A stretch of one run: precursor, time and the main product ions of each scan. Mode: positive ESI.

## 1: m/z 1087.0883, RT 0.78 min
peak  mz  Rel. Int.
1  120.0814  0.04
2  166.0866  0.17
3  167.0870  0.05
4  922.0104  1.00
5  923.0089  0.27
6  924.0091  0.05

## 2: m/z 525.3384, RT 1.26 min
peak  mz  Rel. Int.
1  80.9516  0.18
2  97.1189  0.16
3  110.0199  0.12
4  114.0895  0.13
5  138.0478  0.13
6  153.0833  0.14
7  156.0714  0.14
8  165.1105  0.16
9  168.0676  0.14
10  180.1235  0.15
11  185.0580  0.18
12  185.0958  0.15
13  201.1218  0.26
14  203.1013  0.13
15  213.1264  0.12
16  225.1614  0.16
17  227.0176  0.12
18  242.0736  0.14
19  244.0913  0.14
20  244.1304  0.17
21  244.1628  0.50
22  251.0979  0.12
23  254.0731  0.13
24  264.1760  0.14
25  270.0860  0.16
26  283.0947  0.19
27  294.1445  0.14
28  295.1559  0.14
29  298.9298  0.14
30  304.1426  0.14
31  341.2170  1.00
32  342.0161  0.13
33  343.2415  0.16
34  350.9857  0.13
35  390.1898  0.12
36  438.1761  0.14

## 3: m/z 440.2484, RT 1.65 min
peak  mz  Rel. Int.
1  86.0979  0.15
2  110.0782  0.15
3  115.0895  0.14
4  130.0488  0.34
5  130.0754  0.12
6  136.0756  0.16
7  138.0570  0.14
8  140.0754  0.15
9  147.0771  1.00
10  158.9954  0.20
11  169.1309  0.20
12  181.0904  0.12
13  191.0275  0.17
14  196.1085  0.13
15  198.1201  0.12
16  199.1430  0.17
17  205.1233  0.15
18  213.0895  0.17
19  215.1363  0.12
20  217.0972  0.15
21  219.1230  0.14
22  226.1168  0.12
23  227.1075  0.13
24  244.1276  0.75
25  245.1310  0.24
26  259.1003  0.15
27  263.0851  0.12
28  266.0790  0.14
29  276.1172  0.12
30  290.1483  0.13
31  344.1846  0.17
32  379.2177  0.16
33  385.1481  0.13
34  399.2057  0.12
35  407.1730  0.12
36  435.2469  0.12

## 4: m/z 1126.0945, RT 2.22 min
peak  mz  Rel. Int.
1  114.8530  0.05
2  143.0332  0.06
3  143.0651  0.06
4  155.0572  0.06
5  159.1083  0.05
6  173.1749  0.04
7  188.0692  0.52
8  189.0709  0.12
9  203.0539  0.15
10  203.1324  0.05
11  204.0060  0.07
12  205.0964  1.00
13  206.0996  0.15
14  206.1343  0.07
15  207.0697  0.05
16  207.1011  0.05
17  269.1197  0.06
18  280.1354  0.05
19  301.1199  0.04
20  366.1853  0.05
21  444.0753  0.05
22  454.2498  0.07
23  476.2320  0.05
24  568.2215  0.04
25  580.2545  0.04
26  703.0782  0.06
27  712.4709  0.05
28  887.3036  0.05
29  905.5759  0.05
30  922.0066  0.27
31  922.1398  0.07
32  923.0166  0.07
33  943.7292  0.05
34  943.9732  0.06
35  944.0088  0.05
36  945.1221  0.04

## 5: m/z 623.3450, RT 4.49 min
peak  mz  Rel. Int.
1  169.1331  0.13
2  171.1498  0.30
3  197.1788  0.15
4  199.1438  1.00
5  199.1965  0.14
6  200.1476  0.19
7  211.1460  0.17
8  227.1021  0.17
9  229.1535  0.43
10  230.1099  0.32
11  234.1475  0.14
12  245.1249  0.13
13  245.1641  0.19
14  298.2116  0.34
15  300.2205  0.14
16  320.1890  0.16
17  342.8954  0.14
18  344.1774  0.16
19  380.1827  0.14
20  383.2247  0.23
21  388.6992  0.15
22  421.2403  0.13
23  425.2073  0.13
24  426.7174  0.14
25  427.2758  0.13
26  454.7079  0.13
27  455.2634  0.15
28  458.2542  0.26
29  474.2735  0.17
30  474.7423  0.26
31  475.2399  0.42
32  509.7777  0.13
33  546.1591  0.18
34  595.3304  0.17
35  620.3594  0.27
36  621.3435  0.23

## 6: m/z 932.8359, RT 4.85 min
peak  mz  Rel. Int.
1  225.0600  0.12
2  227.1015  0.19
3  231.1094  0.13
4  245.1111  0.14
5  324.1638  0.11
6  326.1594  0.23
7  329.1940  0.16
8  342.1615  0.12
9  344.1803  1.00
10  345.1848  0.17
11  359.2232  0.11
12  391.2311  0.12
13  472.2468  0.11
14  473.2707  0.13
15  537.3018  0.11
16  583.3229  0.59
17  630.8602  0.12
18  635.2267  0.11
19  636.3345  0.12
20  637.3478  0.13
21  638.3550  0.12
22  653.3619  0.15
23  654.3553  0.13
24  667.3429  0.12
25  754.8867  0.14
26  765.8445  0.12
27  787.4277  0.13
28  816.4281  0.12
29  834.4946  0.22
30  836.9302  0.13
31  850.4254  0.12
32  867.4257  0.13
33  871.5172  0.12
34  908.4650  0.13
35  920.9256  0.12
36  927.4850  0.12

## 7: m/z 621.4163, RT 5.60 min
peak  mz  Rel. Int.
1  115.0747  0.09
2  149.0131  0.09
3  164.9305  0.09
4  169.1362  0.16
5  172.1146  0.10
6  198.1234  0.09
7  229.1161  0.09
8  252.1827  0.14
9  254.0139  0.11
10  314.1598  0.11
11  338.9240  0.11
12  342.9653  0.09
13  372.0558  0.10
14  385.0315  0.13
15  391.1014  0.12
16  402.8777  0.13
17  421.2321  0.09
18  425.2974  0.11
19  430.2271  0.11
20  430.7096  0.13
21  432.8742  0.09
22  441.2066  0.10
23  442.1842  0.14
24  446.0174  0.09
25  447.2483  0.09
26  450.8585  0.09
27  476.9701  0.12
28  480.2536  0.10
29  490.2245  0.11
30  491.9955  0.09
31  506.7928  0.11
32  540.0059  0.11
33  541.0051  0.11
34  550.2550  0.10
35  619.3889  0.09
36  621.4185  1.00

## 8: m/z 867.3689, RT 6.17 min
peak  mz  Rel. Int.
1  108.0955  0.06
2  135.0051  0.04
3  169.0251  0.04
4  197.0728  0.05
5  217.1385  0.04
6  312.1406  0.04
7  338.7228  0.04
8  383.2238  0.04
9  428.2667  0.04
10  437.1985  0.05
11  438.2072  0.05
12  453.1641  1.00
13  454.1674  0.41
14  455.1672  0.13
15  456.1617  0.07
16  481.7885  0.05
17  525.9820  0.04
18  661.1488  0.05
19  683.4877  0.05
20  777.1197  0.04
21  865.0564  0.04

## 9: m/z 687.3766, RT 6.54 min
peak  mz  Rel. Int.
1  189.0106  0.07
2  223.0482  0.08
3  230.1250  0.07
4  243.1230  0.06
5  255.0506  0.06
6  272.0265  0.06
7  284.0886  0.08
8  317.1412  0.06
9  323.1870  0.06
10  335.1062  0.07
11  335.1491  0.38
12  335.1823  0.15
13  336.1532  0.09
14  337.1691  0.06
15  353.1655  0.40
16  353.2159  0.09
17  354.1616  0.06
18  363.1102  0.07
19  382.1382  0.06
20  385.0739  0.06
21  409.1886  1.00
22  410.1907  0.36
23  412.4770  0.06
24  413.1778  0.07
25  413.2641  0.09
26  414.2715  0.06
27  416.3052  0.06
28  450.4908  0.09
29  516.7894  0.07
30  541.7075  0.07
31  561.1636  0.07
32  575.4849  0.06
33  595.3255  0.12
34  621.7453  0.07
35  645.0234  0.08
36  645.3415  0.06

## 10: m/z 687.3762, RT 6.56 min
peak  mz  Rel. Int.
1  202.1052  0.11
2  233.1840  0.09
3  244.0942  0.13
4  279.0916  0.15
5  298.0438  0.09
6  317.1418  0.10
7  320.1495  0.09
8  335.0955  0.13
9  335.1548  0.22
10  335.2083  0.11
11  336.1507  0.10
12  337.1547  0.16
13  351.3766  0.13
14  353.1227  0.12
15  353.1610  0.35
16  354.1620  0.09
17  375.0985  0.09
18  387.2109  0.09
19  392.2578  0.10
20  395.0186  0.10
21  407.2012  0.09
22  408.1042  0.12
23  409.1876  1.00
24  410.1927  0.23
25  411.1946  0.10
26  413.2568  0.12
27  428.1428  0.09
28  441.2104  0.11
29  455.0381  0.14
30  552.2895  0.09
31  559.1454  0.10
32  596.3099  0.09
33  600.2290  0.10
34  623.3080  0.09
35  657.2894  0.11
36  685.4304  0.10

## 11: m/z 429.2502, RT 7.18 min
peak  mz  Rel. Int.
1  81.0714  0.12
2  86.0942  0.15
3  101.0166  0.11
4  105.0317  0.14
5  131.0021  0.10
6  135.0349  0.18
7  164.9825  0.14
8  165.0850  0.14
9  180.1074  0.11
10  181.1146  0.14
11  211.9902  0.12
12  243.9111  0.11
13  246.0112  0.16
14  257.8841  0.14
15  264.9875  0.09
16  267.7159  0.09
17  269.0773  0.09
18  293.1836  0.14
19  295.1919  0.12
20  309.0537  0.13
21  309.2869  0.16
22  312.3022  0.12
23  319.1923  0.36
24  324.3254  0.11
25  325.3247  0.12
26  335.1714  0.11
27  337.2024  1.00
28  337.2752  0.09
29  337.8011  0.13
30  338.2046  0.51
31  343.2412  0.13
32  355.2207  0.24
33  356.2564  0.11
34  383.2351  0.09
35  411.2266  0.09
36  429.2499  0.10

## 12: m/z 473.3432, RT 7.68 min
peak  mz  Rel. Int.
1  113.0577  0.08
2  164.9254  0.11
3  184.9335  0.09
4  201.0835  0.07
5  227.1943  0.08
6  241.0416  0.08
7  251.0443  0.12
8  272.9784  0.07
9  281.1880  0.13
10  292.1431  0.08
11  316.9565  0.04
12  328.7396  0.06
13  331.9155  0.07
14  346.8676  0.08
15  357.1426  0.06
16  362.8417  0.04
17  363.1864  0.07
18  364.1417  0.06
19  371.6685  0.07
20  372.1783  0.05
21  383.1107  0.05
22  388.1348  0.09
23  403.1360  0.12
24  404.3542  0.06
25  405.0781  0.06
26  405.2662  0.06
27  406.7024  0.11
28  413.2004  0.08
29  420.3308  0.08
30  434.2110  0.06
31  449.2179  0.09
32  470.2255  0.07
33  473.3434  1.00

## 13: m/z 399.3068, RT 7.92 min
peak  mz  Rel. Int.
1  134.1034  0.10
2  134.9981  0.07
3  135.0882  0.08
4  138.0922  0.15
5  149.0932  0.10
6  164.9297  0.15
7  172.9397  0.06
8  184.8849  0.08
9  224.0948  0.08
10  226.1558  0.15
11  283.2586  0.06
12  284.2598  0.05
13  288.9309  0.07
14  296.2450  0.06
15  296.2963  0.08
16  297.2895  0.12
17  311.1930  0.12
18  311.2947  0.06
19  313.1951  0.11
20  319.8618  0.08
21  328.8443  0.07
22  339.2351  0.08
23  340.3564  0.07
24  343.2267  0.08
25  352.3576  0.07
26  354.3793  0.07
27  356.2116  0.08
28  357.1389  0.09
29  381.3037  0.10
30  395.2007  0.05
31  397.0524  0.06
32  397.2267  0.07
33  399.3067  1.00

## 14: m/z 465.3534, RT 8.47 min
peak  mz  Rel. Int.
1  74.9382  0.10
2  85.0645  0.09
3  102.0924  0.14
4  136.9313  0.09
5  137.0872  0.07
6  175.0322  0.09
7  184.9522  0.07
8  210.0758  0.10
9  219.0203  0.07
10  224.9408  0.07
11  236.1228  0.05
12  240.2462  0.08
13  252.0092  0.06
14  257.9770  0.06
15  258.1622  0.11
16  265.0136  0.08
17  280.2122  0.08
18  282.0255  0.07
19  296.1835  0.07
20  311.0859  0.13
21  311.2948  0.09
22  312.2917  0.05
23  319.1618  0.08
24  322.1556  0.10
25  328.3183  0.07
26  329.1978  0.05
27  337.9147  0.07
28  367.2401  0.05
29  368.3487  0.08
30  369.1512  0.06
31  369.3498  0.10
32  374.6678  0.05
33  385.1877  0.04
34  462.3531  0.04
35  463.3325  0.06
36  465.3550  1.00

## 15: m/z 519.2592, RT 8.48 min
peak  mz  Rel. Int.
1  87.0450  0.15
2  98.0340  0.11
3  111.0440  0.10
4  123.0804  0.11
5  129.0551  0.08
6  140.0779  0.10
7  141.9783  0.09
8  149.0253  0.18
9  179.9635  0.13
10  184.9444  0.10
11  199.1573  0.09
12  203.2148  0.13
13  230.1072  0.12
14  237.1228  0.11
15  251.0413  0.14
16  275.1440  0.09
17  280.8449  0.13
18  284.2063  0.14
19  286.0693  0.12
20  296.9657  0.14
21  299.1468  0.10
22  299.2053  0.16
23  303.1450  0.10
24  345.2216  0.18
25  346.2165  0.08
26  354.2709  0.08
27  364.1782  0.08
28  366.7907  0.08
29  380.2060  0.09
30  406.1954  0.14
31  422.7800  0.09
32  503.2236  0.09
33  516.3763  0.14
34  517.3269  0.23
35  517.4592  0.11
36  519.2622  1.00

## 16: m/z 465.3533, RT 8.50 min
peak  mz  Rel. Int.
1  122.1009  0.07
2  132.8976  0.05
3  166.9947  0.07
4  213.0017  0.05
5  221.1880  0.04
6  228.9146  0.04
7  231.0188  0.04
8  237.1105  0.05
9  242.9622  0.05
10  263.1625  0.03
11  287.9722  0.04
12  294.0116  0.03
13  304.3230  0.04
14  311.3088  0.05
15  311.3544  0.05
16  328.3110  0.05
17  336.8923  0.05
18  347.2789  0.06
19  351.1646  0.06
20  353.1605  0.04
21  353.2314  0.05
22  355.0758  0.04
23  355.2369  0.05
24  362.6678  0.04
25  378.3284  0.03
26  378.4521  0.03
27  421.0486  0.04
28  447.2863  0.03
29  460.2993  0.03
30  463.3138  0.08
31  465.3528  1.00

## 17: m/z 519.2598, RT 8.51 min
peak  mz  Rel. Int.
1  102.0663  0.18
2  132.0167  0.16
3  140.0638  0.13
4  151.1073  0.11
5  164.9152  0.16
6  175.0296  0.14
7  184.9850  0.16
8  220.0718  0.10
9  227.1974  0.11
10  239.1658  0.12
11  251.0507  0.18
12  252.0502  0.09
13  257.1953  0.11
14  299.2568  0.11
15  320.9543  0.08
16  323.1590  0.10
17  329.6812  0.09
18  343.1311  0.14
19  354.2073  0.08
20  364.1685  0.12
21  371.1721  0.12
22  390.2096  0.09
23  397.0327  0.07
24  404.1986  0.11
25  424.0849  0.11
26  501.2678  0.07
27  511.6872  0.07
28  514.1003  0.06
29  515.3541  0.18
30  516.3596  0.21
31  517.2105  0.12
32  517.3656  0.27
33  519.2598  1.00

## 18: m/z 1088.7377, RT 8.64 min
peak  mz  Rel. Int.
1  134.9958  0.08
2  291.8647  0.10
3  350.2749  0.09
4  380.2293  0.07
5  409.2863  0.08
6  421.2423  0.19
7  423.2336  0.07
8  424.1872  0.07
9  424.8385  0.08
10  425.2834  1.00
11  426.0276  0.07
12  426.1301  0.06
13  426.2892  0.50
14  427.3021  0.07
15  428.2996  0.09
16  429.0117  0.09
17  430.3756  0.07
18  469.2133  0.06
19  495.3480  0.06
20  543.1436  0.07
21  549.4766  0.08
22  577.5048  0.06
23  603.3654  0.06
24  658.7435  0.07
25  663.4612  0.07
26  677.9380  0.09
27  685.4276  0.13
28  694.0628  0.08
29  745.1853  0.09
30  747.6184  0.09
31  766.4224  0.06
32  785.4266  0.09
33  904.1117  0.09
34  926.4056  0.09
35  945.6365  0.08
36  1086.6030  0.07

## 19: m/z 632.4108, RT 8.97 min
peak  mz  Rel. Int.
1  203.0703  0.11
2  219.1322  0.12
3  227.1196  0.10
4  233.1752  0.09
5  234.1506  0.11
6  267.2221  0.12
7  283.1183  0.10
8  291.1351  0.11
9  301.2122  0.20
10  302.2157  0.10
11  306.1325  0.10
12  321.2393  0.10
13  330.1580  0.10
14  339.0999  0.11
15  348.1477  0.12
16  351.2281  0.11
17  354.2411  0.10
18  392.7309  0.14
19  402.2640  0.21
20  408.2293  0.09
21  448.2287  0.11
22  460.2650  0.41
23  520.2882  0.16
24  533.3801  0.11
25  545.3792  0.12
26  552.3464  0.10
27  572.3920  0.43
28  573.3827  0.11
29  573.4540  0.14
30  577.7535  0.10
31  608.4399  0.11
32  629.4116  0.17
33  630.3710  0.14
34  630.3908  0.10
35  630.4060  0.14
36  632.4114  1.00

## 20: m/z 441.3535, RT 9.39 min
peak  mz  Rel. Int.
1  100.0738  0.09
2  107.9674  0.11
3  109.1064  0.08
4  124.1390  0.04
5  157.0838  0.08
6  184.1963  0.05
7  191.0964  0.07
8  195.8244  0.04
9  211.0333  0.06
10  219.0908  0.11
11  270.1905  0.08
12  284.2598  0.08
13  286.1095  0.06
14  288.1609  0.05
15  301.1106  0.06
16  324.3607  0.08
17  325.9343  0.04
18  333.0356  0.09
19  352.6898  0.08
20  383.2158  0.09
21  385.1758  0.08
22  385.2343  0.10
23  387.1798  0.04
24  422.2812  0.08
25  438.1843  0.06
26  438.3966  0.06
27  438.5298  0.07
28  439.3336  0.09
29  441.3528  1.00

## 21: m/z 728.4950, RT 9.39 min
peak  mz  Rel. Int.
1  117.0919  0.04
2  195.0031  0.06
3  591.5369  0.08
4  685.4329  1.00
5  685.5661  0.05
6  686.4371  0.65
7  687.4391  0.15
8  688.4550  0.04
9  724.5190  0.04
10  728.4935  0.04

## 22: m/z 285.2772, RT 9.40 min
peak  mz  Rel. Int.
1  96.0659  0.10
2  99.9267  0.05
3  104.0480  0.08
4  111.0754  0.09
5  130.0642  0.07
6  133.0511  0.08
7  146.0625  0.12
8  147.0693  0.08
9  149.1781  0.06
10  157.0464  0.09
11  158.0595  0.07
12  161.0450  0.08
13  170.0604  0.10
14  174.0551  0.06
15  175.0641  1.00
16  176.0680  0.18
17  186.0547  0.36
18  187.0754  0.07
19  188.0706  0.15
20  188.1018  0.11
21  189.0726  0.09
22  198.0954  0.12
23  200.0672  0.09
24  201.0779  0.07
25  202.0855  0.18
26  202.1194  0.10
27  230.1192  0.09
28  238.9321  0.10
29  240.8689  0.08
30  242.1509  0.08

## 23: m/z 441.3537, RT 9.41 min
peak  mz  Rel. Int.
1  89.0821  0.14
2  91.0554  0.14
3  97.0994  0.09
4  99.9446  0.05
5  133.0626  0.07
6  152.0741  0.08
7  182.8928  0.05
8  184.8795  0.09
9  199.1432  0.08
10  214.2511  0.09
11  258.9389  0.07
12  259.0893  0.08
13  277.0797  0.07
14  310.2959  0.13
15  313.1705  0.09
16  394.0831  0.14
17  397.2663  0.06
18  399.1903  0.11
19  399.2340  0.09
20  405.3383  0.11
21  417.2676  0.12
22  438.4906  0.08
23  439.2837  0.07
24  441.3591  1.00

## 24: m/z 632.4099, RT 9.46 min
peak  mz  Rel. Int.
1  87.0412  0.12
2  87.0579  0.15
3  89.0576  0.12
4  103.0790  0.14
5  123.0384  0.13
6  145.0838  0.11
7  177.0896  0.16
8  184.8795  0.12
9  215.1307  0.14
10  216.0998  0.19
11  241.0910  0.14
12  251.0853  0.15
13  260.0885  0.12
14  262.1443  0.21
15  291.2148  0.13
16  293.1672  0.15
17  309.1542  0.12
18  326.1692  0.14
19  442.2677  0.14
20  460.2708  0.19
21  461.3148  0.13
22  515.4171  0.12
23  518.2840  0.19
24  520.2806  0.19
25  520.3163  0.12
26  521.3099  0.13
27  537.4321  0.14
28  537.4690  0.13
29  556.1649  0.12
30  571.1113  0.12
31  572.2616  0.12
32  572.3868  0.20
33  573.3945  0.26
34  575.3306  0.14
35  630.4015  0.25
36  632.4125  1.00

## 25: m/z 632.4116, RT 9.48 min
peak  mz  Rel. Int.
1  87.0465  0.08
2  100.1116  0.08
3  117.0729  0.08
4  117.0944  0.20
5  124.0482  0.08
6  185.0769  0.09
7  216.1064  0.09
8  235.1554  0.08
9  239.1258  0.08
10  244.1334  0.08
11  245.1484  0.10
12  251.0979  0.13
13  262.1452  0.20
14  266.0242  0.08
15  266.1349  0.13
16  267.1317  0.08
17  272.1448  0.09
18  293.0884  0.08
19  293.1738  0.24
20  294.1697  0.15
21  305.1721  0.08
22  308.1437  0.15
23  341.1894  0.15
24  364.2176  0.08
25  369.1892  0.11
26  446.2230  0.08
27  460.2617  0.21
28  460.2875  0.12
29  469.3019  0.08
30  473.2782  0.08
31  570.3696  0.10
32  571.3793  0.10
33  572.3975  0.15
34  573.3793  0.22
35  598.3947  0.09
36  632.4133  1.00

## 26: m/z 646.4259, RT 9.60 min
peak  mz  Rel. Int.
1  121.0115  0.05
2  177.0656  0.05
3  197.0809  0.05
4  215.1801  0.05
5  221.0783  0.05
6  225.1190  0.07
7  234.1478  0.16
8  235.1526  0.05
9  237.1133  0.06
10  240.1719  0.05
11  262.1418  0.11
12  264.1532  0.05
13  264.9162  0.06
14  280.1559  0.10
15  281.1558  0.05
16  283.1145  0.05
17  302.1245  0.05
18  325.1736  0.05
19  346.1569  0.06
20  359.2003  0.05
21  361.3510  0.05
22  365.2006  0.06
23  374.2824  0.05
24  391.2133  0.05
25  415.2879  0.05
26  420.1553  0.05
27  465.0494  0.05
28  465.3624  0.05
29  474.2748  0.09
30  482.2679  0.05
31  515.3555  0.06
32  534.3000  0.07
33  559.7191  0.05
34  586.4111  0.09
35  644.4076  0.07
36  646.4285  1.00

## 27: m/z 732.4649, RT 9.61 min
peak  mz  Rel. Int.
1  109.1105  0.07
2  158.9628  0.06
3  177.1132  0.06
4  184.0726  0.26
5  195.0013  0.11
6  215.1422  0.06
7  215.1626  0.08
8  239.2086  0.06
9  239.2383  0.07
10  260.1667  0.09
11  288.1594  0.06
12  300.1616  0.07
13  306.1678  0.24
14  307.1691  0.08
15  336.1764  0.06
16  354.1807  0.07
17  366.1928  0.07
18  463.0752  0.06
19  477.3083  0.06
20  488.3464  0.07
21  537.3395  0.06
22  537.4671  0.06
23  545.3607  0.07
24  560.3918  0.07
25  591.5399  0.12
26  667.4501  0.07
27  671.4135  0.07
28  671.4659  0.10
29  672.4486  0.14
30  673.4367  0.07
31  688.4459  0.12
32  729.0021  0.07
33  729.3960  0.07
34  729.4824  0.06
35  730.4499  0.09
36  732.4635  1.00

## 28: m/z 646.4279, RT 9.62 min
peak  mz  Rel. Int.
1  190.1356  0.03
2  207.1361  0.08
3  208.1428  0.03
4  215.0867  0.03
5  216.0962  0.04
6  216.1411  0.03
7  234.1465  0.15
8  235.1532  0.03
9  258.8106  0.02
10  262.1421  0.09
11  262.1827  0.03
12  280.1535  0.09
13  291.2126  0.03
14  301.0439  0.03
15  307.1764  0.03
16  323.1478  0.03
17  362.1621  0.04
18  377.3232  0.03
19  391.2114  0.04
20  400.2431  0.03
21  421.7908  0.03
22  422.1836  0.03
23  474.2820  0.10
24  475.2814  0.07
25  534.3028  0.16
26  534.3943  0.03
27  535.3116  0.03
28  538.2637  0.03
29  549.4880  0.03
30  586.4092  0.17
31  587.4142  0.06
32  589.3713  0.04
33  642.9107  0.03
34  643.4982  0.03
35  644.4161  0.05
36  646.4247  1.00

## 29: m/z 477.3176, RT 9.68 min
peak  mz  Rel. Int.
1  104.0135  0.07
2  129.0505  0.09
3  153.0560  0.16
4  154.0563  0.08
5  164.0279  0.09
6  170.0863  0.08
7  171.0677  0.09
8  172.0754  0.13
9  181.0852  0.09
10  190.0480  0.08
11  193.0441  0.11
12  211.0593  0.12
13  233.0960  0.12
14  236.0829  0.08
15  249.1548  0.09
16  275.1471  0.10
17  276.0844  0.08
18  290.0977  0.12
19  295.2159  0.10
20  307.1173  0.16
21  311.2933  0.29
22  312.3020  0.10
23  327.0298  0.12
24  333.2133  0.10
25  337.1147  0.11
26  365.1899  0.86
27  366.1473  0.08
28  366.1866  0.19
29  418.2995  0.10
30  419.1903  0.12
31  421.2564  0.10
32  430.2887  0.08
33  434.3186  0.08
34  441.2523  0.09
35  475.4178  0.16
36  477.3161  1.00

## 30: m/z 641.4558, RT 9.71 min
peak  mz  Rel. Int.
1  133.0648  0.11
2  171.0963  0.13
3  191.1429  0.11
4  202.1165  0.13
5  216.1409  0.25
6  234.1454  0.21
7  235.1309  0.17
8  236.1593  0.11
9  244.1333  0.26
10  251.1405  0.12
11  262.1426  0.26
12  262.1893  0.13
13  278.1402  0.19
14  280.1534  1.00
15  281.1548  0.31
16  296.1469  0.15
17  298.1633  0.59
18  298.2086  0.11
19  299.1661  0.15
20  336.1991  0.13
21  357.1538  0.11
22  413.2812  0.12
23  463.5418  0.14
24  466.3151  0.11
25  468.2704  0.11
26  471.2456  0.12
27  477.3157  0.92
28  478.3212  0.20
29  501.2050  0.12
30  526.3944  0.12
31  581.4221  0.11
32  582.4354  0.15
33  584.3901  0.15
34  586.4058  0.25
35  639.4057  0.21
36  639.4393  0.14

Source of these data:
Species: Pseudomonas aeruginosa
MS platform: maXis
Preparation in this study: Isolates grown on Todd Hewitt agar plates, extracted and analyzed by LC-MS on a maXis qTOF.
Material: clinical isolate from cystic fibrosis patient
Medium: Todd Hewitt agar
Dataset: CF Strains Todd Hewitt Agar
Accession: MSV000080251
